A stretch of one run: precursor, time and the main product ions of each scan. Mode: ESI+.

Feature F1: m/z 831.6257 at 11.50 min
strong (>30%): 719.465 828.644 829.616 830.103
medium (5-30%): 104.076 105.081 124.060 267.070 553.278 607.342 659.456 721.483 765.583 771.612 775.536 827.608 827.690 829.147 829.479

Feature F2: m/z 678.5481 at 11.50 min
strong (>30%): 422.300 678.547
medium (5-30%): 331.252 332.258 358.298 423.304 424.301 614.552 615.553 675.524 675.591 676.537
weak (<5%): 107.937 109.072 147.092 159.094 161.108 163.129 165.067 178.098 359.305 361.229 383.354 385.177 601.543 616.553 663.520 676.606

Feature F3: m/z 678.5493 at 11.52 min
strong (>30%): 422.300 678.548
medium (5-30%): 331.250 358.299 359.300 423.302 614.548 615.545
weak (<5%): 165.070 178.099 205.100 210.172 229.104 255.103 270.958 304.259 341.212 349.269 360.313 369.346 373.186 543.512 548.500 616.555 675.530 675.603 676.522 676.585

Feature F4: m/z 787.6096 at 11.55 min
strong (>30%): 787.610
medium (5-30%): 785.607
weak (<5%): 161.109 187.012 253.098 299.153 347.252 377.223 387.245 389.251 405.255 409.373 534.404 690.590 723.593 724.584 767.582 783.618 784.579 784.648 785.727

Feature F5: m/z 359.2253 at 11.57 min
strong (>30%): 357.194 359.228
medium (5-30%): 119.055 226.929 261.098 357.157
weak (<5%): 102.922 175.010 185.093 329.194 331.188

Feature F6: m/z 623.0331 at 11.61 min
strong (>30%): 540.002 558.013 623.032
medium (5-30%): 289.930 329.944 331.945 351.950 393.966 413.968 415.966 455.981 457.977 475.989 477.988 541.012 619.523 620.529 620.705 621.430 621.518
weak (<5%): 289.996 353.948 373.959 395.965 414.958 433.969 478.979 620.406

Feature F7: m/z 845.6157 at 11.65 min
strong (>30%): 845.615
medium (5-30%): 279.074 297.083 842.653 843.652
weak (<5%): 205.065 207.084 235.081 261.057 280.085 298.087 341.195 535.235 553.239 603.356 673.469 674.461 730.528 732.536 733.490 734.496 741.604 742.607 785.594 786.600 787.598 841.632 841.672

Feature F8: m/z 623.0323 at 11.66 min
strong (>30%): 475.992 477.984 540.005 558.011 623.032
medium (5-30%): 99.014 109.073 331.943 351.947 393.962 413.965 415.968 455.985 457.979 541.008 620.519 621.524
weak (<5%): 84.998 123.012 269.922 289.991 300.311 373.963 394.964 478.978 602.021 620.408 620.709

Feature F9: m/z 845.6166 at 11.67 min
strong (>30%): 845.616
medium (5-30%): 279.071 297.085 785.595 842.656 843.662
weak (<5%): 207.083 217.068 226.931 235.080 253.094 261.059 280.078 298.089 305.160 341.198 535.228 561.338 673.470 674.464 730.527 733.492 734.495 735.513 741.602 786.599 787.605 841.658

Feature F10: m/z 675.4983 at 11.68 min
strong (>30%): 293.124 675.495
medium (5-30%): 294.127
weak (<5%): 614.550

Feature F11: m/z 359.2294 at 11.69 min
strong (>30%): 359.230
medium (5-30%): 90.945 102.921 104.939 300.313 341.195 357.196
weak (<5%): 158.941 301.126 301.318 356.282

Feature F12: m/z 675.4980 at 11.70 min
strong (>30%): 293.123 675.496
medium (5-30%): 294.129

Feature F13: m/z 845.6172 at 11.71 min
strong (>30%): 845.616
medium (5-30%): 279.072 297.086 785.589 842.655 843.661
weak (<5%): 71.051 86.064 207.081 217.073 233.064 251.074 251.109 252.083 280.075 561.343 673.471 674.469 731.542 732.534 733.492 734.490 741.599 786.592 787.604 826.618 826.707 841.668

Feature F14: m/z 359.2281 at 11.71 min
strong (>30%): 359.230
medium (5-30%): 104.938 300.310 301.317 357.191
weak (<5%): 122.951 133.077 135.091 145.077 158.942 187.017 226.941 262.098

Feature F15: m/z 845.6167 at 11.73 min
strong (>30%): 845.616
medium (5-30%): 279.072 297.084 785.596 842.656 843.658
weak (<5%): 104.075 207.083 215.053 217.067 233.061 235.078 236.081 251.074 261.063 280.068 298.087 379.275 561.341 621.360 673.466 674.468 730.534 733.496 742.601 786.597 787.594 843.591

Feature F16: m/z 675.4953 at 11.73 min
strong (>30%): 293.124 675.497
medium (5-30%): 135.090 294.126 383.359 422.296 614.541 615.452 617.476 672.497 672.561 673.486 673.537
weak (<5%): 210.168 237.059 355.181 357.182 384.362 424.304 535.305 616.461 673.390

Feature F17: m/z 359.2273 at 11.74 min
strong (>30%): 359.228
medium (5-30%): 226.933 299.146 300.314 301.317 357.194
weak (<5%): 90.946 105.042 291.140

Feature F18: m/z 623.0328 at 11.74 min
strong (>30%): 540.004 623.030
medium (5-30%): 331.942 393.962 413.972 415.963 455.980 457.980 475.989 477.983 541.008 558.014 619.523 621.410
weak (<5%): 99.012 246.904 289.932 290.916 311.935 351.952 353.948 356.354 395.956 416.944 478.986 542.007 621.502

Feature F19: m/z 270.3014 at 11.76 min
strong (>30%): 186.200 270.301
medium (5-30%): 226.237 227.240
weak (<5%): 97.069 100.082 107.057 121.074 128.116 135.088 156.151 184.185 204.040 213.142 254.233 268.245

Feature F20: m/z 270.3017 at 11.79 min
strong (>30%): 186.202 270.302
medium (5-30%): 226.234 227.238
weak (<5%): 86.030 107.061 115.029 123.087 128.119 147.089 159.093 184.183 185.188 187.207 204.041 268.245

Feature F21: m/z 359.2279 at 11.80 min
strong (>30%): 359.230
medium (5-30%): 357.191
weak (<5%): 90.944 299.184 300.310 301.165

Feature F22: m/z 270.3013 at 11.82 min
strong (>30%): 270.302
medium (5-30%): 186.201 226.238
weak (<5%): 82.031 102.098 105.041 107.056 121.075 133.075 157.075 184.186 187.203 188.130 227.242 231.101 268.246

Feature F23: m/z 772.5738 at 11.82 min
strong (>30%): 772.574
medium (5-30%): 769.607 770.623
weak (<5%): 104.077 135.092 163.985 184.056 191.050 211.077 226.932 347.255 363.205 365.262 367.277 371.257 387.240 389.259 391.262 605.313 634.519 711.503 731.505 732.506 733.498 769.427 770.542

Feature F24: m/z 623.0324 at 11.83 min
strong (>30%): 540.004 623.034
medium (5-30%): 99.014 287.935 331.944 365.307 393.965 413.966 455.979 475.991 477.983 493.999 541.009 558.015 619.526 620.526 621.528
weak (<5%): 269.922 309.936 311.933 351.949 353.939 391.969 395.959 415.962 416.966 620.602 621.444

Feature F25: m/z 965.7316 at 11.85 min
strong (>30%): 965.732
weak (<5%): 309.273 310.270 341.198 343.215 787.673 963.727

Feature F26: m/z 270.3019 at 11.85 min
strong (>30%): 186.199 270.302
medium (5-30%): 226.234
weak (<5%): 97.070 102.098 143.022 170.171 184.184 227.237 230.119 254.232 268.249

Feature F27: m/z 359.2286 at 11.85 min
strong (>30%): 359.229
medium (5-30%): 315.184 357.193
weak (<5%): 326.339 357.247

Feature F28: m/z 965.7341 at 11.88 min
strong (>30%): 965.734
weak (<5%): 309.265 326.211 343.214 603.404 896.694 897.678

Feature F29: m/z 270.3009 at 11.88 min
strong (>30%): 186.201 226.235 270.300
medium (5-30%): 102.096 184.185
weak (<5%): 83.050 105.040 145.077 158.165 187.207 204.041 215.161 226.108 227.242 254.232 268.247

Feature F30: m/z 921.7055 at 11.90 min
strong (>30%): 921.706
medium (5-30%): 918.589
weak (<5%): 309.268 310.268 537.231 552.273 579.253 580.267 613.241 621.264 622.269 623.269 625.226 626.224 627.226 638.270 639.286 640.281 643.240 644.234 645.265 646.224 646.273 787.631 900.562 900.593 919.585 919.730

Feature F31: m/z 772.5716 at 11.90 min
strong (>30%): 772.571
medium (5-30%): 769.613 770.622
weak (<5%): 104.076 137.102 147.094 163.988 184.053 189.141 226.935 231.177 307.285 312.266 323.277 341.195 347.249 349.264 363.205 365.258 371.243 387.243 443.209 633.527 711.480 731.504 732.518 770.118 771.004

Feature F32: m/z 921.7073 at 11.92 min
strong (>30%): 921.707
medium (5-30%): 918.587
weak (<5%): 309.268 310.274 537.224 565.242 579.260 580.266 581.255 607.263 613.248 621.272 622.276 625.223 626.225 627.219 639.272 640.284 643.232 645.263 646.274 887.564 903.528 904.527 917.582 917.675 917.761 919.585

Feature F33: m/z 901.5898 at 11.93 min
strong (>30%): 591.259 592.263 623.285 901.588
medium (5-30%): 531.236 563.263 564.274 593.266 622.278 624.293 625.293 869.566 870.565
weak (<5%): 532.237 559.237 560.244 590.248 607.260 898.706 899.705

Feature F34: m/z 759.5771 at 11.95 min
strong (>30%): 759.577
medium (5-30%): 535.322 647.452 648.455 757.575
weak (<5%): 81.038 97.070 121.074 147.094 161.109 163.124 175.127 184.055 213.145 255.197 311.262 349.186 349.264 375.246 376.241 401.298 409.377 517.319 536.328 649.455 701.582 756.559 756.630

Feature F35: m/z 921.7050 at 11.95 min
strong (>30%): 921.706
medium (5-30%): 625.220 639.280 640.285 643.230 645.268 918.594
weak (<5%): 309.273 310.271 537.228 553.272 566.237 579.256 580.265 607.258 608.260 613.239 614.248 626.220 627.223 628.220 641.291 646.271 800.556 886.559 887.562 917.595 919.590

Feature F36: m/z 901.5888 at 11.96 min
strong (>30%): 591.259 592.260 623.288 901.588
medium (5-30%): 531.239 559.237 563.262 564.266 590.249 593.265 622.280 624.287 625.281 869.560 870.571
weak (<5%): 532.248

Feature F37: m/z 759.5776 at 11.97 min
strong (>30%): 759.577
medium (5-30%): 647.450 648.453
weak (<5%): 83.052 97.070 111.090 121.074 135.089 147.090 255.195 349.186 375.241 409.373 423.191 517.313 535.323 536.326 649.458 756.613 757.375 757.476 757.581 757.633

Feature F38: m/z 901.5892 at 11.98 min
strong (>30%): 591.259 592.263 623.285 901.588
medium (5-30%): 531.239 532.236 559.229 563.268 564.269 593.266 622.279 624.290 869.561 870.562
weak (<5%): 558.226 625.292 871.575

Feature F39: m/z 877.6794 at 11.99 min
strong (>30%): 877.679
weak (<5%): 207.992 309.265 310.268 596.263 811.464 812.461 813.473 874.577 875.698

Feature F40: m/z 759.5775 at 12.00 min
strong (>30%): 759.578
medium (5-30%): 647.451 648.456
weak (<5%): 83.052 97.067 119.058 135.090 149.105 161.108 179.121 209.058 255.196 311.260 349.186 375.248 401.302 409.375 423.193 517.309 518.319 535.323 536.329 649.457 756.595 757.587 757.645

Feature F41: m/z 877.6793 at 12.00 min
strong (>30%): 877.679
weak (<5%): 309.269 310.264 595.291 685.452 811.467 812.461 874.642 875.693

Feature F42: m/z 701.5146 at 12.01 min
strong (>30%): 293.124 701.514
medium (5-30%): 294.126
weak (<5%): 317.164 699.534

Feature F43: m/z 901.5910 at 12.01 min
strong (>30%): 591.261 592.264 623.284 901.591
medium (5-30%): 531.237 559.233 563.260 564.268 593.265 622.277 624.282 869.563 870.574 871.569
weak (<5%): 532.238 560.233 625.295

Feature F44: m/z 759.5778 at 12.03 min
strong (>30%): 759.577
medium (5-30%): 647.450 757.577
weak (<5%): 83.051 101.037 133.075 147.093 159.093 173.112 179.121 184.050 189.143 201.144 203.159 255.195 349.189 375.248 401.294 409.375 410.383 517.309 535.322 536.319 648.452 649.450 650.468 756.614 757.656

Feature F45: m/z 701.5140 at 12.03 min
strong (>30%): 293.123 701.513
medium (5-30%): 294.127
weak (<5%): 317.163 699.528

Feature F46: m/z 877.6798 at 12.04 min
strong (>30%): 877.678
weak (<5%): 128.116 207.985 309.273 310.270 321.159 685.454 811.463 812.464 813.648 874.591 875.612 875.645 875.730

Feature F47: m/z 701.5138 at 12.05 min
strong (>30%): 293.124 701.514
medium (5-30%): 294.126
weak (<5%): 317.160 699.535

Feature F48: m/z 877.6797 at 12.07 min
strong (>30%): 877.680
medium (5-30%): 811.471 812.469
weak (<5%): 97.072 207.983 226.933 283.112 368.008 667.614 689.582 744.593 813.468 831.524 874.670 875.610 875.692

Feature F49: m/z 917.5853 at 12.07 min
strong (>30%): 625.224 639.283 885.555 917.584
medium (5-30%): 503.242 552.264 553.271 565.246 566.239 579.264 580.266 606.254 607.252 608.261 626.222 627.225 640.285 641.284 643.235 644.230 799.554 800.558 858.570 886.563
weak (<5%): 521.260 565.194 581.267 888.554

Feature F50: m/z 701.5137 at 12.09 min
strong (>30%): 293.123 701.513
medium (5-30%): 294.126 317.161 699.534
weak (<5%): 359.283

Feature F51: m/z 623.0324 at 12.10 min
strong (>30%): 477.986 540.002 623.031
medium (5-30%): 331.944 351.948 393.962 395.960 413.971 415.967 455.983 457.978 475.992 541.010 558.014
weak (<5%): 373.955 478.983 559.020

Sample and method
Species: Sarcophyton trocheliophorum
Acquired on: maXis
Sample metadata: material: soft coral crude extract; setting: KB Channel; method: C18 reverse phase, ESI positive, maXis; latitude and longitude as deposited: 7.31 N, 134.52 E; extract: dichloromethane-methanol (1:1)
Project: Sarcophyton coral samples from Palau
Accession: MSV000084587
